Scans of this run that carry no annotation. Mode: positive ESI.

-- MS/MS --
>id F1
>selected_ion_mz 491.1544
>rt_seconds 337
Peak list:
334.0977/9999
105.0290/2783
336.0858/2783
333.1511/2695
135.0838/2610
409.0500/2610
458.2608/2522
129.0483/2478
297.1133/2435
458.2888/2435
285.0598/2391
163.1139/2347
321.1599/2347
371.1440/2347
378.1740/2347
184.0744/2304
185.0869/2304
194.9999/2304
335.0988/2304
139.1153/2261
332.6651/2261
339.2346/2261
283.1800/2217
304.1344/2217
315.0297/2217
149.0526/2174
267.1193/2174
489.2674/2130
247.2078/2087
256.1961/1999
457.1933/1957
293.9351/1913
359.2157/1913
334.7678/1870
475.2594/1870
203.1803/1826

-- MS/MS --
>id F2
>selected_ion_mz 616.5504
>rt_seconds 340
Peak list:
282.2773/9999
300.2892/8691
283.2830/3349
252.2668/1297
301.2926/1260
183.1367/1133
281.1099/970
151.1106/869
189.1278/831
175.0943/818
564.3575/818
264.2686/793
478.7853/793
175.1116/781
261.1167/781
89.0677/768
283.1534/768
251.0863/743
506.8100/731
613.3890/731
322.2730/718
552.3137/705
277.1707/693
362.2403/693
211.2182/680
389.2136/680
213.1061/668
271.1537/668
286.2730/668
121.1186/655
229.1406/655
416.2465/655
201.1340/642
331.1804/642
385.2157/642
351.1720/630

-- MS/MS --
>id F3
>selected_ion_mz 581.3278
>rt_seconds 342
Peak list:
581.3264/9999
579.3449/5253
579.3050/4704
337.1657/3134
566.3760/2925
563.3228/2839
283.1568/2754
188.9255/2668
522.1088/2668
125.0999/2585
181.0871/2585
259.2249/2585
208.9850/2541
243.1210/2541
255.2172/2541
300.2159/2541
318.2809/2541
564.3812/2541
263.1509/2457
463.2410/2457
531.3478/2373
523.2496/2330
177.0834/2287
351.1833/2287
109.1038/2246
252.2659/2246
335.2265/2246
167.0808/2203
211.0998/2203
579.3820/2203
217.1064/2160
578.3312/2160
139.0404/2076
209.1632/2076
337.1000/2076
260.2534/2033

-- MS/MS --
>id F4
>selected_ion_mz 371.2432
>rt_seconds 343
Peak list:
371.2469/9999
263.1348/3127
97.0977/3039
125.0950/2907
301.0949/2863
224.1189/2820
353.6800/2776
207.1469/2600
329.1071/2556
353.2390/2556
213.0684/2512
133.1041/2423
275.1720/2423
324.2600/2423
369.2318/2379
340.1362/2291
171.1028/2158
258.1027/2114
123.0847/2070
227.1289/2070
217.1474/1982
291.1982/1938
201.1510/1894
99.0771/1850
168.0819/1850
318.8983/1850
317.2462/1763
337.2168/1717
127.1091/1586
339.2422/1542
369.3197/1542
228.1877/1498
354.3196/1278
179.1449/1101
261.9012/1101
215.1774/1057

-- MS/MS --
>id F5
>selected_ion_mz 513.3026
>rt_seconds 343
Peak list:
467.2619/9999
211.0958/7397
352.6825/6830
259.2121/5932
227.1289/5366
257.1837/5283
341.0975/5283
165.1336/5205
147.1101/5122
101.0578/5039
513.3093/4877
177.0516/4797
225.0633/4797
268.1537/4797
234.0811/4633
451.3000/4633
245.1493/4553
401.2277/4553
168.9800/4472
267.1097/4472
318.1710/4472
281.1580/4389
433.2733/4389
450.2491/4389
195.1069/4309
476.3091/4309
489.3348/4309
377.2123/4228
459.3044/4145
497.3179/4145
499.3415/4145
511.3297/4145
317.2072/4065
128.0814/3984
477.4205/3984
493.2388/3901

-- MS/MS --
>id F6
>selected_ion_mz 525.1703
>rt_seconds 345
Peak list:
525.1743/9999
523.3286/2395
93.0704/1180
244.1759/1163
189.1250/1113
523.2571/1096
189.0129/1063
324.1596/1063
311.2235/1028
119.0859/1012
104.0473/995
109.0643/944
469.3196/944
413.2867/928
441.7474/928
189.0812/911
257.1039/911
259.0775/911
337.2422/911
395.1740/911
231.1082/893
263.1863/893
301.2431/893
211.1314/877
245.9685/877
433.3104/877
485.2665/877
247.1422/860
420.1246/860
475.3116/860
480.0997/860
173.1347/843
233.0571/843
239.0865/843
398.7029/843
493.2694/843

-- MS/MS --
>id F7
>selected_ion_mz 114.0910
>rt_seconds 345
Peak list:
114.0912/9999
103.5065/1677

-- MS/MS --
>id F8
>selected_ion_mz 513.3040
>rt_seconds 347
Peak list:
201.1284/9999
513.3059/7114
467.2640/5912
463.3608/5068
99.0811/4719
149.1352/4577
140.0831/4506
139.1130/4365
215.1220/4365
295.1712/4365
393.8317/4365
391.1968/4226
145.1037/4155
175.1180/4155
381.2307/4155
478.3549/4155
431.4958/4084
183.1125/4013
479.3293/4013
210.1160/3872
193.1321/3803
452.0775/3803
477.3901/3803
373.2435/3662
185.0843/3591
393.1494/3591
431.2481/3591
478.2940/3591
227.1199/3520
475.3941/3520
151.1082/3381
286.8249/3381
302.3034/3381
392.0465/3381
454.4137/3381
162.1456/3310

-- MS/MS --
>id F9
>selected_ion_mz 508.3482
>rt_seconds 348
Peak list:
399.2367/9999
400.2398/9469
490.2953/5864
189.1153/5711
167.0731/5638
259.0585/5561
351.2727/5561
325.2667/5184
139.0755/5111
291.1913/5034
123.0803/4884
285.1507/4884
232.0871/4735
313.2611/4735
389.2333/4661
490.2411/4661
163.0835/4508
505.3021/4508
506.7967/4508
226.1712/4435
416.2627/4435
223.1290/4358
465.7603/4358
216.1438/4285
228.1006/4285
282.2409/4285
411.2083/4285
397.2675/4208
171.0823/4135
345.0927/4135
418.2729/4135
490.3820/4135
174.1355/4058
321.1352/3908
332.1586/3908
373.2460/3908

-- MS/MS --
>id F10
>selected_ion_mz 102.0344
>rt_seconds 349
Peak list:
88.0219/9999
97.0279/5439
88.0014/4880

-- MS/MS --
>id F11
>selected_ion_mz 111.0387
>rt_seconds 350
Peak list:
79.0174/9999
111.0371/9457
101.0310/9325
99.0117/8647
88.0238/8515
97.0278/7568
100.0331/7568
91.0276/5673
96.0064/5136
99.9158/1756

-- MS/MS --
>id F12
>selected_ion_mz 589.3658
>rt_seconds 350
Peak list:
586.3577/9999
377.7604/8749
498.3420/8124
289.1321/7709
360.2148/7397
589.3585/7084
133.1040/6874
219.1055/6664
429.2519/6562
557.3281/6562
215.1714/6459
381.2209/6459
477.3134/6459
302.2997/6249
379.2572/6147
402.1875/6147
471.2330/6147
241.0978/6039
218.1326/5937
97.0650/5834
253.1694/5834
562.3847/5834
544.3575/5727
143.1085/5624
305.1302/5624
335.1861/5624
587.8557/5624
107.0906/5414
145.0987/5414
377.0614/5312
439.3146/5312
287.1782/5209
545.3785/5209
183.0612/5102
215.1072/5102
243.1208/5102

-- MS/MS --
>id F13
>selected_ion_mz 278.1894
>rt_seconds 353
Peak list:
125.0932/9999
191.0848/9730
107.0927/9052
233.1391/8378
105.0677/7704
95.0853/7431
149.0236/7431
150.0228/7431
187.0067/7431
218.1151/7431
203.1180/7294
278.1909/7294
90.9765/6215
128.1039/6078
217.1180/5268
165.0876/4865
245.8937/4865
255.7859/2162
195.1319/1756

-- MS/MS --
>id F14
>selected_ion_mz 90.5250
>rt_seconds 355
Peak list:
84.6473/9999
88.0201/3857

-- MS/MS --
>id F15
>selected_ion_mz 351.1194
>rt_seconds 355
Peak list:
351.1165/9999
349.2336/5624
133.0169/3693
152.0381/3693
312.1501/3523
293.2165/3296
328.1699/3069
335.2267/3010
231.0614/2727
254.1289/2727
349.2039/2727
250.9445/2671
163.0758/2556
341.1561/2556
317.0654/2442
343.1859/2442
227.0688/2159
233.2089/2046
251.2091/2046
307.2104/2046
291.2318/1988
280.2271/1932
293.1416/1704
221.2235/1648
293.3084/1590
151.1521/1534
314.2082/1250
314.8145/1250
226.9071/1193
269.1375/738

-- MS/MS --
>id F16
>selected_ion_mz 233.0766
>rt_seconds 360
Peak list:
217.1076/9999
233.0765/4489
209.1259/3725
183.9097/3520
129.0529/3112
215.1687/2754
117.0705/2705
215.1337/2602
99.0831/2551
174.0909/2041
102.0535/1938
217.1914/663

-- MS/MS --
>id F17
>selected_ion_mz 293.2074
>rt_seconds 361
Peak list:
293.2117/9999
135.1161/3618
261.0394/3215
277.2078/2763
111.0790/2712
187.0392/2712
194.9846/2712
160.0612/2612
235.1131/2563
275.1619/2512
167.1423/2412
174.9732/2412
159.1219/2312
145.1035/2210
173.1216/2060
276.2016/1909
275.2047/1809
271.2288/1759
183.9850/1608
224.1246/1608
118.8950/1457
265.3158/1457
110.1069/1206
266.0351/1156

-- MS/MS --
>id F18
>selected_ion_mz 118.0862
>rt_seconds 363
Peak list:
118.0851/9999
116.4926/2793

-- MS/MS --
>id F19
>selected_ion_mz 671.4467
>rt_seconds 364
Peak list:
671.4471/9999
655.4291/3073
222.1443/1693
247.2050/1693
189.1133/1670
199.1515/1670
165.0111/1648
317.1685/1604
137.1319/1559
123.0838/1515
251.1748/1515
337.1294/1492
145.1038/1448
259.1291/1448
319.1826/1448
397.2717/1448
287.1181/1426
419.2617/1402
569.1854/1402
157.1024/1337
409.2207/1313
572.3010/1291
99.0475/1269
499.2753/1269
611.3185/1269
669.4999/1269
111.0771/1247
140.0691/1247
546.8336/1247
223.1588/1225
227.1255/1225
372.1333/1225
490.1887/1225
639.4181/1225
155.1030/1202
249.1561/1202

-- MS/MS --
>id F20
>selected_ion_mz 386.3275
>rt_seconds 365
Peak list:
386.3297/9999
85.0325/1778
258.0804/1495
319.1292/1468
363.0505/1468
363.2361/1468
217.2031/1443
111.0813/1417
333.2857/1263
284.1814/1237
327.2488/1237
353.2726/1237
343.2156/1160
201.0439/1134
342.2367/1108
279.2365/1031
205.1233/980
275.0699/953
349.2933/902
384.4203/876
338.9019/850
282.9528/825
370.3328/825
290.1678/799
109.0623/773
327.2740/670
227.0660/619
327.3172/593
384.2838/515
369.2739/464
235.0433/438
252.8978/412
217.1386/335
284.7749/283

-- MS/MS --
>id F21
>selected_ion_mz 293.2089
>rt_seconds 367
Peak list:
293.2058/9999
151.0950/2214
284.1646/2214
173.1322/2145
257.1996/2145
276.2646/2145
245.1805/2076
158.9641/2041
108.0887/1833
139.0403/1833
251.1242/1661
287.0707/1349
247.0923/1315
275.2676/1315
153.1211/1280
160.0563/1246
121.0946/900
275.1984/831
134.0853/761

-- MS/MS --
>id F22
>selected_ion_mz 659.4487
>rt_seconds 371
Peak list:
623.4296/9999
157.1022/6933
642.4543/6064
615.3057/5732
624.4290/5732
109.0988/5131
211.1604/4799
201.1311/4733
447.2800/4599
210.1880/4533
240.1174/4533
444.2915/4533
226.1262/4399
151.1106/4133
219.2146/4133
393.3188/4133
419.3427/4133
618.3470/4133
243.2108/4067
450.2466/4067
189.1132/3999
394.3327/3999
605.4070/3999
165.1310/3933
215.1045/3933
306.1835/3867
135.0746/3798
201.1565/3798
238.1315/3798
293.1485/3798
425.2937/3798
521.2868/3733
262.1263/3667
574.7522/3667
233.1161/3601
285.1841/3601

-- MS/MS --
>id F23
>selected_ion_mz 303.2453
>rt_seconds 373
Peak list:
213.1662/9999
201.1763/6347
121.1011/6110
145.1036/5796
179.0996/5796
191.1150/5715
123.1221/5634
133.1041/5240
201.1249/5159
165.0952/5080
169.1014/5000
251.2312/5000
107.0516/4921
141.1297/4843
249.1841/4843
93.0685/4762
120.0860/4762
290.9605/4683
146.1015/4602
233.1179/4602
109.1017/4524
161.1020/4524
159.1120/4446
195.0347/4446
203.1832/4365
221.1869/4365
131.1025/4286
163.1495/4286
267.2114/4208
151.8838/4127
234.1540/4127
239.2025/4127
247.1735/4127
85.0649/4049
97.1003/4049
269.1735/4049

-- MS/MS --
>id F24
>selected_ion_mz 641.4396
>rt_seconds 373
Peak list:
137.1322/9999
623.4212/8935
625.4034/7133
639.3769/5668
159.0844/5468
641.4404/5468
131.0684/5131
97.0651/5068
624.4301/4934
137.0829/4865
239.1436/4865
120.0794/4733
343.2376/4733
111.0498/4599
177.0992/4599
267.0187/4599
125.0932/4533
289.1946/4467
141.0683/4333
460.8094/4333
95.0815/4199
99.0553/4133
211.1141/4133
621.4703/4133
429.2439/4067
605.4139/4067
175.1100/3999
313.2153/3999
181.1005/3933
267.1668/3933
345.2441/3933
109.0976/3867
457.2998/3867
601.3612/3867
201.1255/3798
127.1314/3733

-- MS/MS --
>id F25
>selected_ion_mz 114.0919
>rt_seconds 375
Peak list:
114.0903/9999
102.5079/2317

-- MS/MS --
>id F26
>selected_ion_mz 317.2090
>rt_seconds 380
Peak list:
317.2081/9999
197.1504/3144
138.1042/2863
288.1359/2863
301.1741/2863
277.1342/2629
282.3377/2583
136.1140/2488
295.1669/2488
217.1942/2441
225.1796/2347
299.7096/2347
161.0941/2301
160.8091/2019
221.2235/2019
150.0640/1971
285.2915/1831
133.1064/1737
314.1483/1409
235.2016/986

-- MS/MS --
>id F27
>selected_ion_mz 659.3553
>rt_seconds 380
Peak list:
365.1376/9999
366.1384/4150
163.0737/1442
639.4085/1442
657.4493/1388
317.2111/1172
185.1058/1051
601.8243/1051
285.2278/997
157.0997/916
169.1221/889
209.9229/889
398.2624/889
103.0399/862
643.1899/862
281.1164/849
353.2362/809
419.1757/809
346.1348/782
383.0337/782
436.3239/782
557.3238/768
175.1495/755
235.0797/755
360.1848/755
215.1394/741
367.1386/741
626.4309/741
627.8498/741
252.1268/727
253.1538/727
304.2663/727
333.2202/727
562.3190/727
161.1395/714
183.1178/714

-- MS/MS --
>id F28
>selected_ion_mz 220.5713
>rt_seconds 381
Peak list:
105.0314/9999
79.0563/4248
209.0768/3659
165.9929/3464
209.0567/3464
192.1497/3398
99.0790/3332
191.1094/3137
197.0163/2418
123.1154/2157
209.8392/2026
215.0198/1568
209.1516/1177
215.0431/850

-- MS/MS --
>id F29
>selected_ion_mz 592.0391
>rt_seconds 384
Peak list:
133.0859/9999
589.3632/7236
102.0696/6830
385.1692/6503
262.1363/6420
265.1667/6098
582.3988/5932
144.0783/5854
147.0813/5693
424.2998/5693
323.2193/5527
243.1553/5449
516.3563/5366
339.6637/5283
590.3248/5283
248.2156/5205
224.1340/5122
138.1371/5039
267.1229/4958
479.2458/4877
556.8271/4877
111.1148/4797
131.0867/4797
89.0600/4714
188.1014/4714
438.2119/4714
551.4734/4633
215.1251/4553
251.1149/4553
317.2535/4553
321.2429/4553
488.3067/4553
240.8205/4472
273.1479/4472
406.1969/4472
573.3572/4472

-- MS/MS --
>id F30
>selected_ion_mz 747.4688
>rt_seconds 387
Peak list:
744.9825/9999
747.4638/6069
744.4977/5507
591.3542/3259
89.0609/2883
692.4431/2883
291.2353/2810
735.9832/2771
177.1133/2734
367.2135/2658
133.0906/2622
165.0952/2546
715.4708/2472
227.1227/2434
227.2036/2397
131.0683/2359
175.0937/2359
483.3643/2359
378.7077/2285
738.0378/2285
147.1149/2247
266.9991/2247
121.0617/2209
214.1317/2209
290.1878/2209
409.2229/2209
411.2321/2209
574.3135/2209
88.0499/2173
205.1232/2173
221.1377/2173
273.1376/2173
714.4662/2173
147.0763/2135
247.2073/2135
252.1647/2135

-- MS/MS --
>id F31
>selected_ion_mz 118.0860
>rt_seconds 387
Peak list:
118.0857/9999
118.0339/1083
118.4684/541

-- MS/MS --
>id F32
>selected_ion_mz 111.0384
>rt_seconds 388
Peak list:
88.0218/9999
97.0297/9711
111.0349/9569
99.0145/9286
101.0356/7714
100.0111/3000
100.0907/1999

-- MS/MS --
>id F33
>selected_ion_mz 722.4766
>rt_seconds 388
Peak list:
722.4800/9999
177.1069/9633
92.0337/5766
133.0841/5693
320.2553/5620
105.0676/4963
487.7872/4963
173.1005/4890
194.1110/4890
221.1198/4890
345.2066/4890
600.2980/4890
377.6712/4743
716.4424/4743
265.1699/4670
720.8668/4670
133.9654/4599
245.1894/4599
177.0883/4453
265.1407/4379
213.1841/4233
685.4399/4233
97.0982/4160
104.1080/4087
243.1485/4087
255.0612/4087
437.2583/4087
203.1461/4013
263.2375/4013
357.1573/4013
230.1555/3940
397.2350/3940
653.8660/3940
149.1277/3869
199.1453/3869
237.2240/3869

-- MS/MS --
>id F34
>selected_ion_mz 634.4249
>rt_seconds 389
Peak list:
634.4285/9999
133.0847/7436
151.1098/3911
626.4199/3879
337.1072/3845
628.3958/3332
89.0592/2629
177.1160/2595
556.4373/2595
632.3829/2595
291.2327/2468
183.1043/2435
153.0915/2340
232.1319/2340
127.1493/2307
253.8437/2307
254.1447/2147
614.3837/2115
220.1456/2084
230.1497/2084
165.0901/2019
193.1119/2019
218.1180/2019
227.1227/2019
562.8302/2019
247.1484/1987
627.0031/1987
352.7495/1955
415.1964/1955
134.0875/1922
296.1820/1922
357.2404/1922
471.3627/1922
626.0925/1922
628.8812/1922
261.1005/1859

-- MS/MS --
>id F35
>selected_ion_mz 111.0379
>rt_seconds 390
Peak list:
88.0201/9999
98.5130/9916
99.0118/5288
87.5043/5205
90.5239/4958
107.5191/4875
101.2838/4213
99.5308/2727

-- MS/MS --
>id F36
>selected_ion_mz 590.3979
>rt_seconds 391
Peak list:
582.8863/9999
133.0834/8822
590.3925/8568
582.3828/7900
581.8843/6889
124.0814/6640
554.3480/6469
540.3259/6220
304.1521/5795
362.2366/5546
451.7606/5546
573.4283/5546
145.0654/5463
488.2362/5463
271.1243/5375
355.2296/5375
369.2319/5375
155.1004/5292
375.2035/5209
519.8085/5209
195.1192/5126
397.3904/5126
582.4273/5126
127.1181/5043
351.2057/5043
93.0704/4873
308.7283/4873
143.1087/4790
413.2103/4790
551.2865/4790
244.1761/4621
271.2225/4621
95.0893/4453
203.1550/4453
237.1112/4453
353.2578/4453

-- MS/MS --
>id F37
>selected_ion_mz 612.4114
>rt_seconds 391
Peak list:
612.4204/9999
319.2223/6738
227.2024/6528
102.0696/5346
153.1310/5209
595.4001/5068
597.4258/4931
604.8963/4860
166.0905/4792
275.2051/4792
239.1420/4582
281.1966/4582
341.2004/4582
179.1396/4514
285.1877/4514
297.1993/4514
193.0631/4443
228.2028/4167
408.2869/4167
165.1234/4096
311.2203/4028
569.4318/4028
190.1545/3957
542.3425/3957
578.3804/3957
606.8732/3957
175.1210/3889
313.2647/3889
209.1259/3818
509.3285/3818
184.1039/3750
283.2104/3750
417.3059/3750
440.3700/3750
147.1150/3681
221.1350/3681

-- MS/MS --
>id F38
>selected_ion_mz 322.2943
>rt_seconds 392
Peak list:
151.0970/9999
305.2655/6728
189.1196/4038
293.1689/4038
83.0835/3781
191.1370/3654
194.1224/3332
161.2102/3269
143.0848/3076
320.2950/2885
249.1528/2629
285.1305/2372
306.2670/2372
197.0137/2243
177.1230/2179
277.2071/2115
304.1866/2115
307.2768/2115
319.9108/1731
169.1196/1474
261.1167/1410
305.3353/1153
305.3701/1089
320.2558/769

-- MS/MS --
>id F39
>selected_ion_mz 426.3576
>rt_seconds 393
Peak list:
426.3587/9999
130.0711/2285
417.7969/2285
221.1436/2095
85.0960/1999
99.0473/1936
89.0639/1904
126.8849/1809
310.2282/1809
238.1068/1777
345.1959/1714
97.0317/1618
328.3210/1618
135.1022/1587
275.0794/1555
368.2809/1555
323.2510/1523
195.1429/1492
295.2009/1492
421.2784/1492
319.1608/1460
145.9597/1428
229.1886/1428
366.2845/1396
137.1340/1333
206.1208/1301
87.0306/1269
135.0791/1269
269.1766/1174
424.3672/1174
282.1305/1142
306.1103/1111
239.1017/1079
337.1289/1079
363.2168/1079
409.3596/1047

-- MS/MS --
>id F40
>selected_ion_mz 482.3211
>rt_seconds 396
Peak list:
310.3111/9999
311.3153/2146
262.1974/1631
312.3788/1503
482.3263/1373
244.0365/1352
389.0728/1352
140.0691/1330
261.8595/1330
180.0348/1266
205.0807/1266
390.7136/1244
437.2344/1244
466.3722/1244
479.4254/1223
347.1901/1202
226.0398/1180
303.2411/1180
464.3433/1180
131.0776/1159
383.2637/1159
447.3519/1159
180.1068/1137
236.8695/1116
310.3538/1116
89.0565/1094
180.1495/1094
187.1075/1094
202.1109/1073
341.2079/1052
159.9709/1030
223.0905/1030
328.3298/1008
342.3178/1008
463.1985/1008
463.3611/987

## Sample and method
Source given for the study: Homo sapiens
MS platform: maXis
Preparation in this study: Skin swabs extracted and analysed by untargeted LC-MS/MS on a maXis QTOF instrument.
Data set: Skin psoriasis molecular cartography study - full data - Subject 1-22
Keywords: Skin, Psoriasis
Repository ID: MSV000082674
